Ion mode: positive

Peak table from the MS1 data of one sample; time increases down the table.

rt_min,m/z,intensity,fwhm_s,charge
13.74,111.116,4.1e0,4,-
13.75,223.986,2.5e1,5,-
13.75,130.963,5.1e0,3,-
13.76,524.373,3.3e1,9,-
13.76,447.251,1.5e1,5,-
13.76,539.194,1.1e1,6,-
13.77,505.237,1.0e1,5,-
13.77,101.966,4.1e0,6,-
13.77,839.569,6.1e0,4,-
13.79,101.010,1.2e1,19,-
13.79,158.001,4.5e0,4,-
13.80,243.887,3.9e1,9,-
13.81,561.410,4.1e0,4,-
13.83,570.461,1.0e1,3,-
13.83,600.411,6.1e0,3,-
13.83,834.636,6.1e0,4,-
13.85,154.966,1.2e1,5,-
13.86,101.508,1.5e1,8,-
13.86,137.967,1.2e1,4,-
13.86,128.954,8.1e0,4,-
13.86,443.315,7.1e0,4,-
13.87,241.890,2.2e1,3,-
13.87,156.994,1.0e1,8,-
13.87,138.970,9.1e0,6,-
13.88,101.960,7.0e0,4,-
13.88,795.556,1.3e1,3,-
13.88,526.397,7.1e0,4,-
13.88,306.900,4.1e0,4,-
13.89,186.979,3.7e1,3,-
13.89,100.013,2.0e1,17,-
13.90,658.526,1.0e1,3,-
13.90,311.254,9.1e0,5,-
13.91,286.902,1.1e1,3,-
13.91,140.964,9.3e0,6,-
13.91,157.998,4.1e0,4,-
13.92,115.969,2.0e1,3,-
13.92,616.409,1.3e1,7,-
13.92,117.954,7.4e0,6,-
13.93,156.988,8.1e0,3,-
13.94,117.962,1.6e1,5,-
13.94,102.133,1.2e1,6,-
13.95,182.966,4.1e1,24,-
13.95,658.503,1.4e1,4,-
13.96,182.961,3.3e1,7,-
13.97,140.996,4.3e1,17,-
13.97,600.416,2.8e1,7,-
13.97,141.960,2.5e1,3,-
13.97,165.983,1.7e1,4,-
13.97,215.892,5.1e0,5,-
13.98,223.990,2.7e1,4,-
13.98,241.885,2.0e1,6,-
13.98,462.392,4.1e0,4,-
13.99,243.891,4.2e1,3,-
13.99,101.076,2.0e1,6,-
13.99,113.967,1.6e1,9,-
13.99,487.369,8.1e0,3,-
14.00,751.519,9.1e0,3,-
14.01,526.438,1.0e1,5,-
14.01,263.239,7.9e0,5,-
14.02,145.959,2.4e1,5,-
14.02,100.013,1.9e1,5,-
14.02,658.521,9.1e0,8,-
14.02,584.473,6.1e0,3,-
14.03,599.410,2.6e1,3,-
14.03,158.964,2.3e1,6,-
14.03,165.995,1.4e1,13,-
14.04,615.414,1.8e1,5,-
14.04,550.410,1.7e1,4,-
14.05,101.510,1.5e1,11,-
14.05,125.968,8.1e0,6,-
14.06,101.507,1.1e1,5,-
14.06,634.416,9.1e0,4,-
14.07,101.073,2.1e1,5,-
14.07,100.012,1.9e1,14,-
14.07,570.452,1.8e1,8,-
14.07,114.011,1.0e1,6,-
14.08,245.877,2.4e1,4,-
14.08,149.019,5.1e0,6,-
14.09,399.321,1.0e1,3,-
14.09,102.130,8.1e0,6,-
14.10,145.959,2.9e1,7,-
14.10,335.158,4.2e1,5,-
14.11,243.886,4.7e1,13,-
14.12,113.516,5.1e0,8,-
14.13,245.888,2.1e1,8,-
14.13,100.962,9.9e0,6,-
14.13,178.992,7.1e0,9,-
14.14,284.915,2.2e1,5,-
14.14,364.349,6.1e0,3,-
14.14,128.954,5.1e0,3,-
14.15,927.281,5.1e0,3,-
14.16,539.191,3.7e1,8,-
14.16,448.258,3.7e1,5,-
14.16,311.261,3.6e1,6,-
14.16,746.541,1.2e1,4,-
14.16,625.320,1.2e1,3,-
14.16,286.887,5.1e0,5,-
14.17,290.615,1.1e1,5,-
14.18,271.087,4.9e1,9,-
14.18,223.992,2.4e1,8,-
14.18,111.976,4.1e0,6,-
14.19,271.093,4.3e1,7,-
14.19,241.884,2.2e1,6,-
14.19,483.272,1.8e1,5,-
14.19,102.131,1.4e1,4,-
14.20,111.519,4.5e1,4,-
14.20,335.256,4.3e1,5,-
14.20,145.955,2.4e1,7,-
14.20,626.302,1.3e1,7,-
14.20,575.425,1.1e1,4,-
14.20,536.235,5.1e0,3,-
14.21,141.982,3.8e1,6,-
14.21,757.506,1.3e1,5,-
14.21,764.376,1.8e1,6,-
14.21,667.403,1.5e1,4,-
14.21,142.990,1.5e1,11,-
14.22,186.980,3.5e1,9,-
14.22,756.526,3.3e1,7,-
14.22,694.463,2.2e1,8,-
14.22,383.198,1.4e1,4,-
14.22,715.204,1.1e1,3,-
14.22,113.961,1.0e1,5,-
14.22,270.592,9.1e0,3,-
14.22,412.158,7.8e0,5,-
14.22,261.224,7.1e0,4,-
14.23,271.191,3.6e1,7,-
14.23,806.394,2.7e1,7,-
14.23,335.147,2.5e1,4,-
14.23,245.879,2.2e1,3,-
14.23,241.890,1.9e1,5,-
14.23,736.477,1.0e1,7,-
14.23,114.015,9.4e0,5,-
14.23,496.423,7.1e0,4,-
14.24,243.890,5.0e1,8,-
14.24,335.260,4.8e1,4,-
14.24,223.989,3.1e1,4,-
14.25,739.429,3.6e1,4,2
14.25,814.404,2.7e1,7,-
14.26,693.455,3.4e1,8,-
14.26,433.249,3.4e1,5,-
14.26,815.402,2.8e1,4,-
14.26,317.213,2.4e1,3,-
14.26,526.441,1.7e1,3,-
14.26,655.376,1.7e1,8,-
14.26,101.509,1.5e1,9,-
14.26,849.298,1.4e1,3,-
14.27,573.396,5.0e1,6,-
14.27,466.276,4.3e1,9,-
14.27,735.449,3.1e1,8,-
14.27,570.474,1.1e1,6,-
14.27,798.519,6.1e0,5,-
14.27,539.184,4.1e1,6,-
14.27,182.965,3.3e1,3,-
14.27,284.921,2.2e1,5,1
14.27,381.250,1.5e1,3,-
14.27,365.253,1.5e1,4,-
14.27,452.394,9.8e0,4,-
14.27,620.616,9.1e0,6,-
14.27,536.525,6.1e0,6,-
14.28,581.409,3.8e1,4,-
14.28,807.405,1.3e1,3,-
14.28,661.441,6.1e0,3,-
14.29,100.011,1.8e1,3,-
14.29,625.825,5.5e0,3,-
14.30,815.377,2.6e1,4,-
14.30,598.409,2.4e1,5,-
14.30,584.455,1.3e1,5,-
14.31,672.418,4.5e1,4,-
14.31,182.969,4.0e1,6,-
14.31,814.380,1.6e1,5,-
14.31,117.960,1.1e1,8,-
14.32,245.884,2.1e1,7,-
14.32,867.307,1.0e1,3,-
14.32,506.253,1.0e1,2,-
14.32,352.316,6.1e0,5,-
14.32,101.070,2.5e1,11,-
14.32,492.440,9.1e0,6,-
14.33,581.391,3.2e1,4,-
14.33,317.211,2.7e1,3,-
14.33,573.390,2.6e1,4,-
14.33,158.968,1.4e1,4,-
14.33,185.989,1.1e1,4,-
14.34,100.014,1.9e1,5,-
14.34,165.992,1.8e1,7,-
14.34,101.008,1.1e1,6,-
14.34,651.433,9.1e0,4,-
14.35,158.961,1.3e1,6,-
14.37,539.193,3.6e1,20,-
14.38,378.351,1.5e1,6,-
14.38,156.993,1.2e1,5,-
14.38,646.640,5.1e0,4,-
14.38,286.904,1.4e1,8,-
14.38,685.113,8.2e0,5,-
14.38,183.963,6.1e0,2,-
14.39,144.987,1.7e1,14,-
14.40,101.966,8.1e0,6,-
14.40,628.584,4.1e0,3,-
14.41,156.989,1.1e1,3,-
14.41,161.974,7.1e0,6,-
14.42,241.887,1.9e1,8,-
14.42,467.290,1.3e1,5,-
14.42,466.443,7.1e0,5,-
14.42,146.979,4.1e0,5,-
14.42,110.517,4.1e0,4,-
14.43,140.996,4.6e1,18,-
14.43,186.981,4.1e1,14,-
14.43,223.992,3.9e1,3,-
14.43,448.250,2.8e1,6,1
14.43,158.965,2.2e1,6,-
14.43,338.339,1.0e1,3,-
14.43,485.281,9.1e0,5,-
14.43,285.918,8.0e0,7,-
14.43,245.885,2.7e1,6,-
14.43,115.969,2.5e1,11,-
14.43,256.917,1.3e1,5,-
14.43,114.083,6.1e0,8,-
14.44,620.596,9.1e0,5,-
14.44,464.423,7.4e0,5,-
14.45,313.280,3.1e1,10,-
14.45,291.616,1.1e1,4,-
14.45,634.646,9.1e0,4,-
14.45,185.996,8.1e0,5,-
14.45,504.459,6.1e0,7,-
14.46,161.980,8.1e0,3,-
14.46,112.971,8.1e0,7,-
14.46,648.651,5.1e0,5,-
14.47,313.898,1.2e1,5,-
14.47,156.996,1.1e1,5,-
14.48,505.255,4.0e1,15,-
14.48,182.965,3.9e1,5,-
14.48,141.985,3.5e1,5,-
14.48,526.434,8.1e0,6,-
14.49,113.965,1.2e1,5,-
14.49,617.419,1.0e1,5,-
14.49,117.965,9.1e0,6,-
14.49,102.508,5.1e0,5,-
14.49,101.508,8.1e0,6,-
14.49,480.438,6.1e0,4,-
14.49,304.986,6.1e0,5,-
14.50,138.976,9.3e0,6,-
14.50,723.475,7.1e0,9,-
14.50,516.458,6.1e0,4,-
14.50,617.402,6.1e0,4,-
14.51,113.017,3.9e1,72,-
14.51,497.303,1.0e1,6,-
14.51,338.340,9.4e0,3,-
14.51,633.436,9.1e0,6,-
14.52,188.977,6.1e0,4,-
14.53,284.914,3.1e1,17,-
14.53,640.131,8.1e0,5,-
14.54,311.263,2.7e1,4,-
14.54,114.015,1.4e1,5,-
14.54,467.273,1.3e1,7,-
14.54,101.011,1.1e1,16,-
14.54,302.981,1.0e1,8,-
14.54,124.965,4.1e0,5,-
14.55,245.882,2.8e1,7,-
14.55,115.967,2.5e1,9,-
14.55,185.990,7.1e0,4,-
14.55,167.987,5.1e0,4,-
14.56,145.957,2.8e1,14,-
14.56,101.511,1.2e1,8,-
14.57,112.518,3.7e1,76,-
14.57,144.981,1.6e1,5,-
14.58,241.889,1.9e1,3,-
14.58,483.285,1.5e1,6,-
14.58,606.580,1.0e1,3,-
14.59,466.273,2.5e1,3,-
14.59,552.558,1.2e1,5,-
14.59,154.967,5.1e0,4,-
14.59,146.985,5.1e0,5,-
14.60,256.264,4.6e1,6,-
14.60,182.963,3.7e1,10,-
14.60,313.276,2.7e1,7,-
14.60,270.096,2.3e1,10,-
14.60,113.967,1.3e1,8,-
14.60,453.790,1.1e1,4,-
14.60,635.610,8.1e0,4,-
14.60,137.962,6.2e0,4,-
14.61,575.432,4.1e0,6,-
14.62,125.967,7.1e0,2,-
14.63,541.206,1.8e1,5,-
14.64,141.984,4.0e1,4,-
14.64,186.982,3.3e1,3,-
14.64,117.965,1.1e1,6,-
14.64,540.198,1.0e1,10,-
14.64,647.619,7.1e0,4,-
14.64,160.984,6.1e0,4,-
14.65,492.471,9.1e0,5,-
14.65,368.613,5.1e0,4,-
14.65,466.267,2.5e1,3,-
14.65,497.322,2.3e1,4,-
14.65,601.421,1.8e1,5,-
14.65,568.571,1.0e1,3,-
14.65,620.613,9.1e0,4,-
14.66,115.962,1.9e1,4,-
14.66,811.358,1.3e1,4,-
14.66,594.585,1.1e1,2,-
14.66,384.696,8.1e0,6,-
14.67,654.340,3.4e1,5,-
14.67,600.427,2.3e1,3,-
14.67,383.692,1.8e1,6,-
14.67,531.382,1.5e1,2,-
14.67,707.476,6.1e0,3,-
14.67,246.884,6.1e0,4,-
14.67,542.572,5.1e0,5,-
14.68,223.986,3.1e1,5,-
14.68,636.626,1.1e1,5,-
14.68,603.536,6.1e0,5,-
14.69,530.397,3.5e1,6,-
14.69,737.410,1.2e1,3,-
14.70,506.464,1.2e1,5,-
14.70,656.438,1.0e1,4,-
14.70,536.485,6.1e0,5,-
14.71,284.912,3.7e1,8,-
14.71,101.509,1.7e1,7,-
14.71,388.143,1.4e1,5,-
14.71,431.235,1.2e1,3,-
14.71,614.469,1.1e1,3,-
14.71,633.436,9.8e0,5,-
14.71,186.978,3.7e1,3,-
14.71,141.960,1.3e1,3,-
14.72,270.101,2.7e1,9,-
14.72,165.991,1.9e1,7,-
14.72,691.442,1.6e1,4,-
14.72,542.207,7.1e0,3,-
14.73,554.563,1.8e1,4,-
14.73,673.424,1.8e1,4,1
14.73,142.996,1.4e1,3,-
14.73,291.887,6.1e0,3,-
14.74,562.525,1.4e1,4,-
14.74,285.916,1.0e1,4,-
14.75,483.280,1.5e1,4,-
14.75,103.956,7.1e0,3,-
14.75,109.519,4.1e0,5,-
14.76,141.986,4.0e1,6,-
14.76,142.990,2.3e1,10,-
14.76,637.637,6.1e0,4,-
14.76,466.274,2.4e1,5,-
14.76,101.009,1.3e1,8,-
14.76,578.560,1.3e1,6,-
14.76,707.472,4.1e0,3,-
14.77,580.591,1.0e1,4,-
14.78,529.388,3.4e1,4,-
14.78,538.522,2.0e1,6,-
14.78,492.449,1.1e1,4,-
14.78,738.478,1.0e1,3,-
14.78,101.963,6.1e0,3,-
14.79,505.262,3.5e1,3,-
14.79,1083.888,2.9e1,3,-
14.79,1082.555,2.0e1,3,-
14.79,1082.901,1.9e1,4,-
14.79,110.020,1.7e1,4,-
14.79,620.613,1.4e1,7,-
14.80,1084.206,1.7e1,3,-
14.80,467.285,1.4e1,5,-
14.80,927.245,9.1e0,3,-
14.80,512.522,9.1e0,5,-
14.80,646.632,6.1e0,4,-
14.80,588.532,6.1e0,5,-
14.80,111.967,5.1e0,4,-
14.80,579.560,5.1e0,5,-
14.81,154.973,9.1e0,3,-
14.82,114.019,1.1e1,4,-
14.82,182.962,4.3e1,9,-
14.82,478.439,9.1e0,3,-
14.83,284.917,4.1e1,11,-
14.83,282.280,3.9e1,10,-
14.83,144.984,2.2e1,7,-
14.83,454.227,1.2e1,4,-
14.83,161.974,1.1e1,3,-
14.83,100.962,9.1e0,4,-
14.83,533.486,6.1e0,5,-
14.84,186.983,4.6e1,11,-
14.84,604.573,1.1e1,3,-
14.84,616.389,6.5e0,4,-
14.85,480.447,1.3e1,5,-
14.85,558.486,1.0e1,4,-
14.86,599.423,1.8e1,4,-
14.87,448.247,1.8e1,5,-
14.87,615.435,1.4e1,5,-
14.87,101.013,1.3e1,6,-
14.87,101.972,8.1e0,3,-
14.87,537.197,7.1e0,3,-
14.87,286.914,2.3e1,3,-
14.87,758.561,1.0e1,5,-
14.87,102.511,8.1e0,4,-
14.87,597.583,8.0e0,6,-
14.87,113.515,7.3e0,5,-
14.88,270.102,1.9e1,6,-
14.88,146.984,1.5e1,3,-
14.88,596.606,1.1e1,3,-
14.88,506.254,7.1e0,4,-
14.88,163.991,7.1e0,4,-
14.90,447.246,4.2e1,5,-
14.90,539.184,3.3e1,5,-
14.90,466.267,2.1e1,3,-
14.90,113.965,1.3e1,6,-
14.90,138.973,1.1e1,7,-
14.91,284.911,4.7e1,9,-
